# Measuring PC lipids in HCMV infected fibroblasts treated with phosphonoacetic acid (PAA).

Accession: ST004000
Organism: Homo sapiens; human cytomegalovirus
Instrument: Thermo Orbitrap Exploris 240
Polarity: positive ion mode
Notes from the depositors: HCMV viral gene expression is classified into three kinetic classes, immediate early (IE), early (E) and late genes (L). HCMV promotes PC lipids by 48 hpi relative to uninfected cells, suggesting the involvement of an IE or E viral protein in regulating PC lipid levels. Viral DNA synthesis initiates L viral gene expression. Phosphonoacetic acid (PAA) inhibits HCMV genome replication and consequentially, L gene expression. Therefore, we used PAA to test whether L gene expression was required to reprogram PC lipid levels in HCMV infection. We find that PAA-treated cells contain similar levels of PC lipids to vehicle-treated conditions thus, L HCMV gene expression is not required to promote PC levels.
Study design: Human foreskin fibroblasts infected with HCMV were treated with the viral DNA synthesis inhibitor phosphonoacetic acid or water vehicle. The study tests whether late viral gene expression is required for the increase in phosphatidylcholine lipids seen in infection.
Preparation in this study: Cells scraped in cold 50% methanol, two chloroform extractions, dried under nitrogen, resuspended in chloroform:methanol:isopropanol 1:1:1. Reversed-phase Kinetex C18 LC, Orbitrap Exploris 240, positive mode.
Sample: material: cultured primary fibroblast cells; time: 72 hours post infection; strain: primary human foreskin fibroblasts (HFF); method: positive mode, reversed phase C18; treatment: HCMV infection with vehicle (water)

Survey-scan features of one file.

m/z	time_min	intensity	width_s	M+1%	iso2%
470.811	0.58	9.3e4	8	-	-
470.812	0.77	1.2e5	6	-	-
513.842	0.79	3.0e5	8	16	-
485.811	0.79	1.3e5	5	-	-
467.837	0.79	1.0e5	5	-	-
471.796	0.79	8.8e4	5	-	-
453.785	0.79	8.2e4	6	-	-
439.806	0.80	7.5e4	6	-	-
485.811	1.13	6.6e5	4	12	-
471.796	1.13	4.5e5	4	-	-
467.837	1.13	4.1e5	4	16	-
470.811	1.13	4.1e5	4	13	-
453.785	1.13	3.6e5	4	-	-
439.806	1.13	3.0e5	4	-	-
453.858	1.13	2.2e5	4	-	-
350.982	1.13	2.1e5	5	9	-
481.889	1.13	1.8e5	5	-	-
511.847	1.13	1.8e5	4	-	-
408.787	1.13	1.6e5	4	-	-
503.822	1.13	1.3e5	6	-	-
483.816	1.13	1.1e5	4	-	-
531.853	1.13	1.1e5	5	-	-
489.806	1.13	9.3e4	4	-	-
363.790	1.13	9.1e4	5	-	-
465.842	1.13	8.4e4	3	-	-
545.868	1.13	8.3e4	4	-	-
468.816	1.13	8.0e4	3	-	-
393.066	1.13	7.4e4	5	-	-
451.790	1.13	7.1e4	4	-	-
469.800	1.13	7.0e4	3	-	-
379.014	1.15	1.5e5	5	17	-
330.845	1.15	8.8e4	5	-	-
322.951	1.15	8.4e4	5	-	-
513.842	1.40	2.2e5	6	13	-
485.811	1.40	1.2e5	9	-	-
471.796	1.40	7.7e4	7	-	-
453.785	1.42	9.4e4	10	-	-
470.811	1.49	1.2e5	6	-	-
258.818	1.49	1.2e5	31	-	-
254.824	1.50	2.0e5	38	-	-
1312.059	1.50	1.0e5	19	-	-
782.442	1.52	3.7e5	21	13	-
777.487	1.52	2.8e5	19	-	-
770.535	1.52	2.6e5	18	-	-
775.490	1.52	2.6e5	21	-	-
754.707	1.52	1.8e5	18	-	-
766.615	1.52	1.5e5	19	-	-
956.318	1.52	1.5e5	14	-	-
749.752	1.52	1.4e5	10	-	-
365.105	1.52	1.4e5	12	-	-
776.526	1.52	1.3e5	16	-	-
753.671	1.52	1.3e5	23	-	-
1290.241	1.52	8.1e4	13	-	-
769.573	1.53	3.2e5	15	-	-
762.621	1.53	3.2e5	19	-	-
760.624	1.53	2.8e5	18	-	-
764.618	1.53	2.6e5	19	-	-
774.529	1.53	2.3e5	19	-	-
750.713	1.53	2.0e5	17	-	-
771.570	1.53	1.7e5	17	-	-
958.315	1.53	1.4e5	14	-	-
1293.198	1.53	1.1e5	16	-	-
838.404	1.53	1.1e5	17	-	-
954.321	1.53	9.1e4	12	-	-
896.363	1.53	9.0e4	14	-	-
902.354	1.53	8.8e4	16	-	-
1286.246	1.53	8.7e4	17	-	-
1300.150	1.53	8.3e4	15	-	-
550.608	1.53	8.0e4	23	-	-
1297.193	1.53	7.8e4	14	-	-
1305.107	1.53	7.7e4	17	-	-
606.570	1.53	7.6e4	23	-	-
1283.288	1.53	7.6e4	16	-	-
546.614	1.53	7.5e4	14	-	-
376.732	1.53	7.4e4	13	-	-
1302.148	1.53	7.3e4	18	-	-
757.665	1.55	3.2e5	17	-	-
767.576	1.55	3.1e5	18	-	-
256.821	1.55	3.1e5	23	-	-
755.668	1.55	2.5e5	18	-	-
759.663	1.55	2.3e5	19	-	-
763.582	1.55	2.0e5	15	-	-
786.437	1.55	1.7e5	19	-	-
840.401	1.55	1.5e5	18	-	-
773.493	1.55	1.4e5	16	-	-
756.704	1.55	1.1e5	15	-	-
900.357	1.55	1.1e5	17	-	-
842.398	1.55	1.1e5	21	-	-
370.741	1.55	1.1e5	22	-	-
1303.109	1.55	1.0e5	14	-	-
748.716	1.55	9.9e4	14	-	-
1295.196	1.55	9.8e4	13	-	-
1298.154	1.55	9.7e4	15	-	-
960.312	1.55	9.6e4	15	-	-
284.170	1.55	9.3e4	17	-	-
1288.243	1.55	8.9e4	16	-	-
1296.157	1.55	7.7e4	20	-	-
1289.205	1.55	7.3e4	10	-	-
768.612	1.55	7.3e4	20	-	-
312.782	1.55	7.2e4	32	-	-
262.134	1.55	7.1e4	14	-	-
335.106	1.57	4.6e5	24	26	7
780.445	1.57	2.9e5	20	-	-
283.175	1.57	2.7e5	25	19	-
372.738	1.57	2.4e5	14	-	-
752.710	1.57	2.1e5	19	-	-
761.659	1.57	1.9e5	18	-	-
758.627	1.57	1.5e5	19	-	-
768.538	1.57	1.4e5	18	-	-
781.481	1.57	1.4e5	20	-	-
747.755	1.57	1.3e5	22	-	-
745.758	1.57	1.2e5	19	-	-
1310.061	1.57	1.2e5	21	-	-
434.691	1.57	1.0e5	18	-	-
724.483	1.57	9.7e4	6	-	-
1281.291	1.57	9.2e4	17	-	-
344.228	1.57	9.1e4	12	-	-
1291.201	1.57	8.6e4	18	-	-
664.528	1.57	7.6e4	17	-	-
316.776	1.57	7.6e4	17	-	-
428.700	1.57	7.6e4	22	-	-
1278.333	1.57	7.5e4	14	-	-
844.395	1.57	7.1e4	20	-	-
772.532	1.58	3.3e5	18	-	-
784.439	1.58	2.7e5	20	-	-
778.449	1.58	1.7e5	19	-	-
432.694	1.58	1.7e5	21	-	-
1014.277	1.58	7.0e4	16	-	-
261.131	1.60	5.2e5	19	-	-
490.652	1.60	1.6e5	24	-	-
1306.067	1.60	1.4e5	18	-	-
548.611	1.60	1.1e5	21	-	-
898.360	1.60	1.1e5	19	-	-
1304.071	1.60	1.1e5	21	-	-
289.126	1.60	1.0e5	19	-	-
788.433	1.60	9.4e4	18	-	-
1016.274	1.60	8.3e4	16	-	-
1285.285	1.60	7.7e4	16	-	-
356.280	1.61	3.3e5	20	18	-
220.118	1.61	1.8e5	21	-	-
414.270	1.61	1.2e5	22	-	-
370.295	1.61	8.6e4	17	-	-
287.127	1.61	8.4e4	16	-	-
779.484	1.63	2.4e5	18	-	-
430.697	1.63	1.9e5	23	-	-
300.202	1.63	1.7e5	29	-	-
374.735	1.63	1.6e5	19	-	-
240.152	1.63	1.3e5	24	-	-
492.649	1.63	1.1e5	16	-	-
309.127	1.63	8.8e4	20	-	-
795.458	1.63	8.6e4	14	-	-
790.503	1.63	7.0e4	13	-	-
765.579	1.65	2.8e5	18	-	-
1308.064	1.65	1.7e5	17	-	-
798.417	1.65	1.1e5	16	-	-
786.509	1.65	1.0e5	15	-	-
1301.112	1.65	9.5e4	16	-	-
788.506	1.65	9.3e4	20	-	-
783.550	1.65	9.1e4	18	-	-
486.658	1.65	7.7e4	7	-	-
488.655	1.66	1.2e5	24	-	-
793.461	1.66	9.5e4	17	-	-
800.414	1.66	9.2e4	22	-	-
794.422	1.68	7.4e4	12	-	-
314.779	1.69	1.3e5	24	-	-
778.595	1.69	8.2e4	21	-	-
233.078	1.69	7.8e4	9	-	-
791.464	1.69	7.2e4	14	-	-
431.095	1.71	8.5e5	27	28	8
273.167	1.71	6.2e5	17	14	-
336.953	1.71	1.0e5	38	-	-
241.222	1.71	7.1e4	44	-	-
331.209	1.73	3.1e5	15	-	-
309.227	1.73	1.9e5	24	33	-
251.185	1.73	1.7e5	26	-	-
796.420	1.73	9.2e4	20	-	-
226.180	1.74	2.6e5	26	-	-
239.225	1.74	1.6e5	47	-	-
215.125	1.74	1.4e5	16	-	-
241.105	1.74	9.0e4	14	-	-
271.152	1.74	7.0e4	21	-	-
315.178	1.76	1.3e5	10	-	-
389.251	1.76	1.2e5	17	-	-
447.293	1.78	1.6e5	12	25	-
470.993	1.79	9.1e4	17	30	-
295.064	1.81	8.7e4	16	-	-
485.811	1.84	1.3e5	5	-	-
471.796	1.84	8.8e4	8	-	-
513.842	1.86	2.0e5	12	-	-
307.154	1.86	8.7e4	26	-	-
453.785	1.86	7.7e4	10	-	-
505.334	1.87	9.9e4	18	-	-
261.110	1.87	8.5e4	17	-	-
348.326	1.87	7.3e4	38	-	-
467.837	1.90	1.0e5	11	-	-
274.274	1.94	1.3e5	6	-	-
201.006	1.94	8.2e4	15	-	-
200.008	1.94	7.7e4	17	-	-
251.164	1.94	7.3e4	42	-	-
213.025	1.95	7.6e5	32	-	-
442.337	1.95	6.0e5	28	21	-
450.137	1.95	1.8e5	27	30	-
219.016	1.95	8.7e4	17	-	-
319.033	1.97	9.0e5	29	-	-
227.040	1.97	3.8e5	33	-	-
393.016	1.97	2.3e5	26	-	-
225.196	1.97	2.3e5	16	-	-
364.984	1.97	2.1e5	33	25	19
259.154	1.97	1.7e5	20	-	-
329.005	1.97	1.6e5	22	-	-
350.969	1.97	1.6e5	32	21	-
425.042	1.97	1.5e5	32	-	-
221.117	1.97	1.4e5	13	-	-
367.132	1.97	1.3e5	10	-	-
594.119	1.97	1.3e5	14	-	-
384.296	1.97	1.3e5	28	-	-
421.047	1.97	1.2e5	30	-	-
516.141	1.97	1.1e5	16	-	-
307.014	1.97	1.1e5	23	-	-
572.204	1.97	1.1e5	37	-	-
233.032	1.97	1.1e5	21	-	-
747.755	1.97	1.0e5	11	-	-
265.180	1.97	9.5e4	12	-	-
207.102	1.97	9.1e4	14	-	-
295.190	1.97	8.2e4	14	-	-
274.142	1.97	7.9e4	19	-	-
640.070	1.97	7.7e4	22	-	-
277.986	1.97	7.3e4	11	-	-
327.141	1.98	6.3e5	26	19	-
333.049	1.98	6.3e5	22	17	-
276.986	1.98	3.5e5	28	-	-
277.180	1.98	3.2e5	24	-	-
379.000	1.98	3.0e5	26	25	14
332.958	1.98	2.1e5	24	-	-
453.073	1.98	1.8e5	14	-	-
425.311	1.98	1.6e5	26	-	-
346.974	1.98	1.4e5	20	-	-
335.185	1.98	1.2e5	16	-	-
483.352	1.98	1.2e5	27	-	-
513.040	1.98	1.1e5	10	-	-
321.030	1.98	1.1e5	11	-	-
435.322	1.98	9.8e4	21	-	-
548.077	1.98	9.4e4	25	-	-
411.026	1.98	9.1e4	28	-	-
700.128	1.98	8.8e4	15	62	-
259.066	1.98	7.8e4	17	-	-
292.999	1.98	7.1e4	18	-	-
498.364	1.98	7.1e4	26	-	-
245.051	2.00	4.1e5	35	-	-
473.144	2.00	2.9e5	14	29	-
488.191	2.00	2.0e5	17	32	-
260.991	2.00	1.9e5	31	-	-
439.057	2.00	1.4e5	23	-	-
318.942	2.00	1.3e5	33	-	-
218.019	2.00	1.2e5	13	-	-
558.188	2.00	1.2e5	16	-	-
433.331	2.00	1.1e5	13	-	-
576.108	2.00	1.1e5	14	-	-
214.024	2.00	1.1e5	14	-	-
292.001	2.00	1.0e5	11	-	-
580.103	2.00	9.6e4	17	-	-
438.164	2.00	9.2e4	21	-	-
654.086	2.00	9.1e4	28	-	-
216.965	2.00	8.8e4	37	-	-
248.955	2.00	8.8e4	36	-	-
527.055	2.00	7.8e4	15	-	-
293.196	2.00	7.7e4	23	-	-
367.269	2.00	7.6e4	18	-	-
456.977	2.00	6.9e4	9	-	-
495.126	2.00	6.9e4	22	-	-
305.017	2.02	6.4e5	34	-	-
291.002	2.02	4.9e5	33	-	-
305.159	2.02	4.1e5	16	17	-
447.148	2.02	3.1e5	21	19	-
203.004	2.02	2.7e5	30	-	-
262.971	2.02	2.1e5	15	-	-
530.238	2.02	1.8e5	19	41	-
608.134	2.02	1.7e5	19	-	-
490.171	2.02	1.7e5	19	-	-
327.008	2.02	1.6e5	21	-	-
396.117	2.02	1.6e5	18	-	-
364.233	2.02	1.6e5	18	-	-
622.150	2.02	1.5e5	20	55	-
407.031	2.02	1.4e5	34	-	-
232.034	2.02	1.2e5	28	-	-
562.092	2.02	1.2e5	17	-	-
205.086	2.02	1.2e5	13	-	-
320.033	2.02	1.2e5	33	-	-
214.090	2.02	9.3e4	21	-	-
480.211	2.02	9.1e4	32	-	-
560.427	2.02	8.1e4	19	-	-
456.084	2.02	7.4e4	12	-	-
451.100	2.03	3.9e5	26	35	-
499.024	2.03	1.3e5	14	-	-
470.332	2.03	9.7e4	24	-	-
488.110	2.03	9.3e4	19	-	-
251.047	2.03	9.3e4	19	-	-
335.046	2.03	8.2e4	27	-	-
343.115	2.03	7.5e4	27	-	-
692.228	2.03	7.2e4	14	-	-
502.126	2.05	2.1e5	23	-	-
246.976	2.05	1.9e5	18	-	-
424.148	2.05	1.8e5	14	-	-
485.008	2.05	1.4e5	13	-	-
232.960	2.05	1.3e5	13	-	-
275.007	2.05	1.3e5	22	-	-
466.195	2.05	1.1e5	29	-	-
306.017	2.05	1.1e5	28	-	-
544.173	2.05	9.1e4	21	-	-
467.074	2.05	8.6e4	13	-	-
502.385	2.05	7.3e4	24	-	-
429.240	2.05	7.0e4	28	-	-
375.096	2.06	6.1e5	24	-	-
348.064	2.06	2.0e5	21	-	-
263.082	2.06	1.7e5	24	-	-
406.280	2.06	1.5e5	11	-	-
338.342	2.06	1.0e5	22	-	-
516.223	2.06	9.9e4	19	-	-
393.291	2.06	9.7e4	27	-	-
452.180	2.06	7.5e4	27	-	-
328.212	2.06	7.1e4	18	-	-
256.046	2.06	7.0e4	13	-	-
349.061	2.08	1.4e5	16	-	-
508.242	2.08	8.2e4	12	-	-
249.185	2.08	7.4e4	13	-	-
377.092	2.08	7.1e4	26	-	-
502.207	2.10	1.2e5	23	-	-
668.101	2.10	7.6e4	24	-	-
423.048	2.11	1.4e5	17	-	-
217.107	2.11	1.3e5	73	-	-
465.377	2.11	1.1e5	13	-	-
516.332	2.11	8.1e4	8	-	-
209.154	2.11	7.0e4	32	-	-
559.424	2.15	3.9e5	26	-	-
378.249	2.15	7.4e4	18	-	-
305.303	2.16	3.0e5	37	-	-
415.212	2.16	1.1e5	24	-	-
556.405	2.16	8.3e4	26	-	-
407.074	2.18	7.6e5	25	-	-
386.095	2.18	4.1e5	25	-	-
528.374	2.18	1.5e5	12	31	-
458.181	2.18	1.3e5	19	-	-
376.097	2.18	1.1e5	18	-	-
614.447	2.18	9.3e4	22	-	-
728.158	2.18	8.5e4	17	-	-
209.190	2.19	5.6e5	15	15	-
682.117	2.19	7.0e4	24	-	-
678.213	2.19	6.9e4	37	-	-
530.157	2.23	1.8e5	14	28	-
638.187	2.24	5.8e5	19	38	9
617.466	2.24	3.7e5	26	-	-
367.238	2.26	1.2e5	14	-	-
472.196	2.26	9.0e4	26	-	-
481.104	2.27	1.0e5	23	-	-
403.232	2.27	8.3e4	18	-	-
389.112	2.27	7.4e4	26	-	-
643.142	2.29	1.6e5	24	-	-
238.167	2.29	7.0e4	34	-	-
513.842	2.31	5.4e5	4	-	-
361.080	2.31	4.3e5	19	13	13
467.837	2.31	4.0e5	5	-	-
485.811	2.31	3.7e5	5	-	-
471.795	2.31	3.1e5	5	-	-
439.806	2.31	3.0e5	5	-	-
453.785	2.31	2.2e5	8	-	-
408.077	2.31	1.6e5	22	-	-
618.469	2.31	9.9e4	20	-	-
387.098	2.31	7.7e4	25	-	-
444.165	2.32	3.2e5	23	26	-
486.212	2.32	2.0e5	27	41	-
658.078	2.32	9.3e4	22	-	-
410.133	2.32	9.1e4	16	-	-
692.229	2.32	8.4e4	17	-	-
307.248	2.34	1.9e5	15	-	-
223.064	2.34	1.1e5	30	-	-
674.505	2.35	8.8e5	21	33	9
577.133	2.35	8.7e5	16	34	6
621.173	2.35	2.9e5	15	30	-
494.227	2.35	1.2e5	13	-	-
614.251	2.35	1.1e5	17	-	-
586.416	2.35	1.1e5	19	-	-
600.235	2.35	1.0e5	25	-	-
586.219	2.35	9.8e4	25	-	-
650.181	2.35	8.8e4	13	-	-
241.222	2.35	8.0e4	5	-	-
714.143	2.35	7.8e4	29	-	-
272.107	2.35	7.4e4	12	-	-
467.088	2.35	7.1e4	41	-	-
271.190	2.35	6.9e4	15	-	-
636.207	2.37	8.3e5	15	37	12
678.254	2.37	6.0e5	20	37	-
650.223	2.37	5.1e5	16	37	-
664.239	2.37	2.7e5	15	49	-
680.234	2.37	1.0e5	16	-	-
324.194	2.37	9.6e4	16	-	-
819.913	2.37	7.5e4	15	-	-
722.281	2.37	6.9e4	13	-	-
615.090	2.39	3.9e5	20	36	-
657.074	2.39	3.1e5	19	-	-
234.162	2.40	7.4e4	14	-	-
